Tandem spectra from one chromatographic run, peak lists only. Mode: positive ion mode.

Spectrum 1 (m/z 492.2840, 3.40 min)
89.060 26
131.080 6
133.085 25
134.092 7
177.110 13
178.121 5
193.049 100
194.051 10
221.137 7
222.144 5
237.078 14
287.150 5
416.259 5
417.735 5
472.307 5
475.224 44
476.220 12
483.281 17

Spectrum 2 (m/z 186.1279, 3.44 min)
83.057 40
145.107 26
163.002 30
163.114 100

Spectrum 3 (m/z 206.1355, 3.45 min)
77.080 4
102.062 6
103.078 5
141.090 3
149.106 4
166.083 6
170.119 11
188.128 14
189.086 2
206.139 100

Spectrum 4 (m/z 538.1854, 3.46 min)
89.059 16
133.087 46
166.087 14
177.117 23
193.049 45
194.049 16
228.122 25
232.127 19
237.076 14
254.139 12
333.063 100
334.067 23
335.056 18
519.235 33
527.311 17
527.802 12
535.822 27
536.265 20

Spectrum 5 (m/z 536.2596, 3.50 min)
80.055 18
89.060 49
131.069 12
133.087 100
133.119 14
177.113 46
178.115 13
193.051 32
219.120 12
221.135 24
228.125 19
237.077 48
281.102 18
333.063 44
334.063 14
519.242 24
533.368 16
534.371 13

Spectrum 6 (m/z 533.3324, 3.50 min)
89.063 22
103.041 25
115.079 24
119.075 21
133.087 71
147.103 25
173.083 22
193.049 76
221.143 27
237.088 23
241.082 24
281.113 31
296.055 27
439.294 23
515.338 100
519.245 33
520.252 23
533.330 35

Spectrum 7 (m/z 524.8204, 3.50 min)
89.063 87
103.040 100
103.054 57
133.088 68
134.087 40
147.064 34
147.078 41
195.129 39
260.073 35
262.106 33
323.167 33
327.203 36
339.216 36
413.204 35
459.266 31
513.268 41
522.315 41
523.256 42

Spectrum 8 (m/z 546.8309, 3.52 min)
87.067 25
89.061 67
103.039 28
133.088 100
134.096 33
150.065 28
155.099 48
177.114 65
191.074 28
193.055 36
221.140 55
243.145 25
369.172 25
397.249 35
442.262 26
544.231 32
545.286 52
546.836 30

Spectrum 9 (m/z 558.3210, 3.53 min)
87.048 22
89.061 56
133.089 100
134.097 21
146.095 17
177.114 61
221.138 65
254.139 14
265.161 18
340.337 16
516.321 15
546.842 44
547.333 24
549.315 33
549.816 32
555.206 26
555.347 29
556.476 19

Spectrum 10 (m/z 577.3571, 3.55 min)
133.087 100
146.095 15
155.099 13
177.110 54
193.023 12
193.050 76
237.075 47
288.155 12
325.128 13
559.401 13
563.269 55
568.856 32
569.354 53
569.402 19
569.859 21
571.330 40
571.826 29
575.292 16

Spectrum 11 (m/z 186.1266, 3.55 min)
99.063 91
113.961 74
121.109 67
128.951 54
139.110 76
143.993 41
145.102 100
163.110 94
164.113 41
177.898 14

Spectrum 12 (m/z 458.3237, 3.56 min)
95.084 15
103.079 31
115.078 14
145.083 13
147.102 19
161.121 19
163.134 12
175.121 13
205.143 22
219.159 12
228.148 12
274.156 12
274.959 15
277.957 13
300.063 12
441.303 100
442.315 43
456.319 21

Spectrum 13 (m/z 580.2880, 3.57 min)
89.060 48
103.039 28
133.063 15
133.087 44
134.093 16
140.071 15
177.112 100
193.050 25
199.122 16
217.105 15
221.140 64
265.170 36
281.097 23
309.194 20
546.247 14
564.271 16
569.354 18
577.376 18

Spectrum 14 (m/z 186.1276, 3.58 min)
100.061 13
103.058 7
127.097 13
127.972 9
145.105 46
145.935 7
163.115 65
163.941 16
164.111 14
171.044 2
186.130 100

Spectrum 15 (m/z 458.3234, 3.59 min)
101.061 35
199.126 50
205.143 32
206.140 32
220.160 25
305.131 25
313.199 33
322.190 23
345.105 25
380.412 36
381.160 23
395.193 31
421.216 29
423.307 26
441.304 100
442.305 100
455.280 30
458.325 66

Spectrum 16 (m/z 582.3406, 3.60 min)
89.060 34
124.083 32
129.132 34
133.087 83
134.094 33
177.108 100
177.145 31
185.115 28
221.132 37
222.140 37
228.123 81
239.189 31
265.167 34
283.186 40
294.243 32
339.109 31
411.193 30
457.303 37

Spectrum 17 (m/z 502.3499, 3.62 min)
101.062 23
147.099 38
181.101 19
192.130 15
205.145 52
252.165 22
264.192 16
319.147 23
351.201 18
375.218 21
405.174 17
409.289 21
410.274 18
440.268 24
458.212 20
485.330 100
486.338 39
500.199 16

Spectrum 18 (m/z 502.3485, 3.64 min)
86.100 31
89.051 24
89.064 52
129.079 21
133.091 39
147.106 48
205.143 30
253.192 24
255.131 25
263.190 28
281.133 22
298.029 31
365.255 28
425.066 22
428.316 42
468.904 24
485.329 100
486.322 35

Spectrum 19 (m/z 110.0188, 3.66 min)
89.508 100
90.006 57
98.512 17

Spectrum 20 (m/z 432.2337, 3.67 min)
89.063 35
131.087 18
133.085 35
139.113 17
146.097 28
177.111 19
178.117 22
188.099 16
226.976 19
228.122 100
244.153 14
254.097 14
293.213 59
311.210 14
341.151 18
373.218 14
389.161 15
390.977 14

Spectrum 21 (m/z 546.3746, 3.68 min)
161.122 32
191.129 28
205.145 23
219.122 25
240.115 39
278.201 27
351.260 24
355.152 42
377.199 24
400.277 31
437.135 26
442.528 27
457.343 25
470.146 29
485.204 30
526.998 35
529.355 100
544.368 49

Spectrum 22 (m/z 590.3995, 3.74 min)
95.085 13
101.061 13
103.077 28
177.105 11
207.105 11
261.026 10
284.095 10
291.199 12
295.686 13
339.132 10
349.159 10
395.267 20
419.121 13
455.328 10
468.228 11
501.280 10
573.383 26
590.406 100

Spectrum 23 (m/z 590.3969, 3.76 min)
97.028 24
147.105 61
153.110 24
189.099 21
257.202 28
287.171 29
305.154 22
334.654 29
408.221 28
410.278 25
502.216 27
511.287 32
540.987 27
568.857 21
573.380 100
574.388 21
583.596 38
588.409 35

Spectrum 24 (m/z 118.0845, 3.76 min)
117.037 13
118.085 100

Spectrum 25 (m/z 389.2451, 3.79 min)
102.073 43
185.133 27
199.142 27
214.146 34
249.039 24
260.837 32
274.109 30
279.231 41
280.233 33
280.255 37
341.235 22
349.004 32
353.250 57
354.266 54
370.272 24
372.164 28
387.231 37
389.249 100

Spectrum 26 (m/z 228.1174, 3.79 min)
227.118 3
228.062 10
228.117 100
228.223 13

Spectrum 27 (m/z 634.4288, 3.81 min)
105.058 52
120.064 58
133.082 100
159.110 50
177.107 73
185.091 50
186.124 52
241.092 57
294.190 51
381.253 51
565.952 52
590.890 52
603.271 50
617.398 49
617.454 56
619.404 64
631.913 60
632.346 61

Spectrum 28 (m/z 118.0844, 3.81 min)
91.058 28
118.086 100

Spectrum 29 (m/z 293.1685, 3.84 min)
107.047 10
113.060 13
115.039 20
119.084 12
132.889 11
157.049 13
159.130 11
161.128 11
162.138 13
203.094 12
229.164 46
247.169 100
248.174 18
258.154 12
275.170 12
275.201 15
277.133 15
293.172 55

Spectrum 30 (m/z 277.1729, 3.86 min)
113.061 19
115.036 55
149.029 32
157.051 100
161.097 18
183.178 22
185.044 20
188.080 22
194.882 27
203.087 42
215.139 21
229.155 20
246.150 18
258.863 19

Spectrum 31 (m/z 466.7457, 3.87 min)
133.090 60
193.049 100
194.055 16
211.151 16
229.166 16
237.080 17
239.153 14
260.898 15
281.076 14
287.138 19
294.219 13
295.238 20
325.135 12
353.975 18
364.201 14
372.903 17
385.248 15
430.998 14

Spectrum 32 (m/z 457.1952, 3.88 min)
149.023 24
151.113 15
187.933 22
193.048 100
195.047 12
221.152 14
228.118 18
237.076 79
260.104 13
283.037 16
314.165 14
319.901 12
332.181 21
345.171 17
359.220 13
418.204 19
421.256 13
454.228 13

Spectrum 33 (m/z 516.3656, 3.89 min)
89.064 48
103.074 48
111.074 37
131.072 33
133.086 33
147.093 29
188.128 27
217.087 34
239.182 34
245.158 30
263.181 26
271.139 30
277.200 42
409.283 28
420.146 27
469.298 27
499.348 100
514.354 38

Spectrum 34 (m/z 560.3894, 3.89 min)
103.077 18
133.086 57
147.100 29
161.117 20
175.129 19
209.114 19
221.137 28
235.151 21
265.162 16
303.181 19
307.213 18
393.163 22
540.325 17
543.375 32
544.390 25
551.944 17
558.371 20
560.393 100

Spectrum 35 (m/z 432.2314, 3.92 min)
143.111 29
193.124 16
200.121 23
203.183 21
208.094 16
228.120 100
228.152 22
265.159 22
275.208 16
300.176 17
304.122 26
311.224 85
316.163 25
341.196 23
390.202 18
397.246 17
414.201 16
430.217 18

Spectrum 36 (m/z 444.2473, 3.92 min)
116.071 34
133.087 100
155.099 25
175.096 25
177.109 16
207.096 16
219.169 22
228.122 35
233.127 23
252.039 20
253.131 37
279.085 25
279.151 20
384.205 29
385.287 18
424.285 29
425.276 20
434.291 20

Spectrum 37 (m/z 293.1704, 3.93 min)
162.113 36
164.915 22
167.089 19
169.101 19
190.063 24
195.121 26
202.116 12
211.140 16
229.160 54
231.171 20
247.168 100
248.171 41
249.168 13
259.163 19
273.183 18
275.159 15
275.198 14
277.140 14

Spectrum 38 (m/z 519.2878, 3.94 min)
98.985 10
110.024 9
113.061 9
133.084 10
149.024 18
177.113 16
181.014 10
193.049 100
237.077 40
243.129 10
277.116 12
291.136 11
325.135 11
462.299 11
499.359 9
502.281 12
511.293 10
517.585 12

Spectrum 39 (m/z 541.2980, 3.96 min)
90.063 13
101.061 12
155.101 21
166.092 14
188.100 15
193.051 100
195.063 14
203.129 13
237.074 57
309.188 12
336.188 12
442.982 14
493.817 16
498.486 24
520.333 13
522.177 14
532.800 22
541.298 13

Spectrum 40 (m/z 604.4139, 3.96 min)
103.077 79
133.088 55
148.107 28
191.086 29
220.130 27
233.134 29
292.155 28
335.166 35
337.160 29
413.730 36
442.222 26
497.754 33
523.275 33
570.404 26
587.396 100
588.401 75
601.369 27
602.398 83

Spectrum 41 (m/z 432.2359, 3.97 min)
139.111 22
155.085 16
155.111 15
173.117 17
193.083 18
218.103 21
223.063 15
227.123 15
228.122 100
229.131 17
245.149 22
326.180 17
331.203 16
355.987 15
395.367 24
412.322 17
415.237 14
416.204 19

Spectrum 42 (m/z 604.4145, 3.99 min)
89.060 28
104.078 29
129.104 26
133.087 62
239.155 28
250.163 24
257.177 44
272.160 31
277.160 23
372.159 22
410.140 26
454.236 22
540.343 35
547.707 26
587.398 100
595.844 30
597.306 23
602.403 65

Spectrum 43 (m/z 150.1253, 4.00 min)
91.052 28
119.085 18
150.128 100

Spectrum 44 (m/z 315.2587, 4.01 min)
197.123 4
211.147 5
212.095 2
212.201 100
213.194 6
213.272 3
214.885 1
234.187 2
238.205 3
243.166 3
255.124 2
261.144 3
271.232 2
273.134 1
274.927 2
298.206 5
298.283 4
315.262 20

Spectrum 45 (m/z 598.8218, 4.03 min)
87.042 10
115.040 12
133.087 11
175.094 12
177.110 22
193.023 13
193.050 100
237.078 45
254.146 10
265.170 17
325.667 13
348.680 14
414.213 14
514.253 12
524.782 12
536.996 11
595.347 14
596.430 13

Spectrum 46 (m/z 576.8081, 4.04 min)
134.087 40
135.078 38
142.151 34
144.077 40
208.119 30
217.102 36
228.118 44
237.076 42
281.093 42
315.161 32
315.195 39
347.234 32
350.200 32
395.087 41
461.092 32
557.338 32
574.277 49
574.382 100

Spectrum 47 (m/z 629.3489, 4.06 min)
87.047 12
89.059 11
131.069 18
177.109 15
193.051 100
194.054 18
199.126 12
201.112 11
215.151 13
237.074 47
240.110 12
243.142 15
315.022 12
338.206 12
589.998 13
620.845 20
627.821 11
629.355 18

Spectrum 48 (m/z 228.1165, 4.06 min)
77.043 100
121.100 62
128.949 85
147.116 45
165.131 75
183.139 70
186.950 40
209.168 52

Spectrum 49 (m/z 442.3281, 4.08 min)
87.043 17
117.096 12
149.023 8
175.137 20
193.052 10
230.001 14
233.177 21
236.155 12
306.018 9
333.145 13
340.229 11
349.270 9
425.310 100
426.321 10
427.358 12
440.153 9
440.792 9
442.328 18

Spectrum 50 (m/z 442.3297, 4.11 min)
81.074 26
117.090 36
119.098 23
123.087 23
149.022 21
175.131 61
193.050 35
196.075 33
215.130 20
228.121 20
289.174 23
291.117 31
335.229 31
398.270 25
425.307 100
426.316 30
440.293 28
442.331 78

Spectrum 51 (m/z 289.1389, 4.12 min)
121.101 2
159.080 8
161.060 28
173.059 34
187.074 9
192.999 10
215.191 15
227.112 3
228.127 13
243.136 15
244.139 5
268.261 7
269.197 13
270.207 8
289.142 100

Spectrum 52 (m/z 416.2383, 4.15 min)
86.009 8
87.048 9
97.010 8
103.079 8
117.123 8
132.011 25
133.097 8
138.060 8
256.138 14
284.130 22
302.140 100
303.145 13
304.151 14
372.214 8
401.223 9
401.804 9
409.210 8
414.197 8

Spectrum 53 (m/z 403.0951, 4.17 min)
102.054 2
149.026 6
193.051 100
194.053 19
203.103 2
219.051 3
237.076 52
238.076 4
297.027 3
313.073 4
341.068 36
341.123 3
357.324 3
359.075 29
360.076 3
360.094 3
385.093 69
386.097 18

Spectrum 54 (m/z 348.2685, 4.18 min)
109.101 27
156.109 15
160.121 14
172.094 20
173.120 100
189.110 16
195.139 50
213.148 41
229.103 15
239.179 14
253.215 17
257.191 84
267.179 24
295.226 65
295.272 15
303.166 29
303.199 36
331.191 16

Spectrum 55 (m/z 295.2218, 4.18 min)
99.080 60
107.083 63
112.063 22
125.096 48
132.089 29
149.108 28
151.115 80
155.084 28
181.083 26
190.072 31
197.140 34
207.098 24
219.111 28
233.133 100
260.061 25
268.074 37
277.213 86
278.217 48

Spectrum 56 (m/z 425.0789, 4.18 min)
87.043 42
103.076 40
129.104 44
184.085 58
205.124 41
235.138 40
239.072 40
267.066 34
279.176 40
280.943 36
317.232 36
336.230 59
343.182 57
386.199 100
391.205 43
422.249 62
423.253 49
423.323 41

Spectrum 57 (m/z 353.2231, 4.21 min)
80.948 70
123.124 99
165.085 86
193.126 100
200.081 72
201.119 66
208.113 89
218.092 89
228.122 98
249.113 88
255.124 66
269.137 67
287.207 95
289.215 75
291.205 63
319.160 75
319.199 64
351.116 74

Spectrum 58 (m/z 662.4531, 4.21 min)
88.069 54
133.092 100
147.099 47
191.091 57
225.125 44
267.165 42
327.218 52
398.235 65
411.232 46
430.176 44
443.249 53
470.135 50
470.237 77
489.277 77
559.049 45
645.215 41
645.472 51
654.335 46

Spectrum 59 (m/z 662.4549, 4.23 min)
104.084 48
120.083 52
161.122 47
163.135 46
217.057 48
219.119 52
282.191 59
342.944 55
359.244 80
406.184 57
435.239 49
456.192 50
518.812 47
571.356 71
628.304 88
645.447 100
650.090 55
660.380 50

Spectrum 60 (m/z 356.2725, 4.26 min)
90.064 29
97.101 23
148.074 34
156.076 22
181.124 28
194.126 21
203.184 21
261.083 24
277.179 22
301.213 85
301.242 29
302.221 21
303.243 26
319.223 100
320.228 23
320.335 23
325.261 26
340.192 23

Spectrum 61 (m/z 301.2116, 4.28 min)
97.035 16
123.115 18
135.083 19
157.105 31
173.135 53
174.134 19
175.118 19
184.117 24
199.147 22
213.131 18
232.036 21
233.986 19
245.154 21
255.208 52
256.207 20
257.066 13
283.155 24
301.211 100

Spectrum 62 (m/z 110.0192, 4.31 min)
86.008 100
90.006 52
96.010 50
99.081 24
99.121 9
110.019 76

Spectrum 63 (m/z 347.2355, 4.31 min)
133.097 45
140.064 40
151.080 30
206.140 74
211.139 42
221.099 43
226.887 33
228.129 47
229.145 53
250.993 30
265.219 30
271.062 33
303.156 34
310.238 41
331.151 31
331.184 36
345.209 45
347.234 100

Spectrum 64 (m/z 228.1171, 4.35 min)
145.940 67
187.124 100
191.110 59
193.160 94

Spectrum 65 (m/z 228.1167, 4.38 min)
118.048 100
159.069 70
169.086 13
183.044 63
187.055 66
200.977 16

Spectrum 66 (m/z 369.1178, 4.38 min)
118.084 23
161.135 30
177.122 26
226.185 28
230.210 24
234.021 24
259.119 100
260.116 40
275.200 39
305.073 50
307.070 28
323.085 24
324.087 42
335.183 45
343.995 24
349.216 27
350.197 33
351.213 25

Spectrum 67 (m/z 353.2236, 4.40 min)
155.183 36
184.121 39
187.115 44
199.141 38
246.153 36
248.172 34
261.146 42
268.990 35
271.030 48
287.191 58
289.175 39
289.215 62
315.195 100
333.201 39
333.259 68
334.157 38
351.217 43
351.259 36

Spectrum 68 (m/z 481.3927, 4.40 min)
136.995 10
140.141 24
155.108 10
175.137 17
215.149 7
247.077 8
291.192 8
299.185 8
326.138 8
387.212 8
388.986 9
391.718 8
393.202 9
427.044 9
443.132 14
443.255 9
462.851 7
481.397 100

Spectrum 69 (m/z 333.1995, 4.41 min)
89.062 13
109.104 9
147.072 11
149.075 11
153.095 13
165.094 10
175.111 9
188.122 10
271.166 12
271.209 10
285.181 10
287.202 12
295.203 11
298.067 12
303.192 27
315.195 12
331.197 16
333.201 100

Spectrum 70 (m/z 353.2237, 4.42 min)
127.077 59
137.063 44
145.045 36
149.132 38
150.127 41
157.102 37
166.121 39
207.147 36
228.121 100
255.216 37
269.185 48
287.161 36
289.191 35
290.218 79
317.214 44
334.992 37
335.218 86
351.204 37

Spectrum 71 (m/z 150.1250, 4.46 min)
83.086 9
91.054 6
119.086 20
150.129 100

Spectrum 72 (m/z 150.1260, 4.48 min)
82.956 71
91.060 100
105.040 65
110.010 74
112.030 56
119.086 54
131.932 64
140.948 73

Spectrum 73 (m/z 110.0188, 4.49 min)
82.498 45
89.506 100
98.513 42

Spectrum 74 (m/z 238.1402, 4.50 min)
95.085 13
161.135 12
174.129 12
178.119 15
189.130 19
191.138 16
193.159 18
222.143 3
225.871 16
238.144 100

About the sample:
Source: Homo sapiens
Mass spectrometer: maXis
Preparation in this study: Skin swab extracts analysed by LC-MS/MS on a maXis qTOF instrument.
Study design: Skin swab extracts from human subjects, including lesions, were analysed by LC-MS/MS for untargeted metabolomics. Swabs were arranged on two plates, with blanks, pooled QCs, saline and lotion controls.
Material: skin swab extract
Study: skin swabs
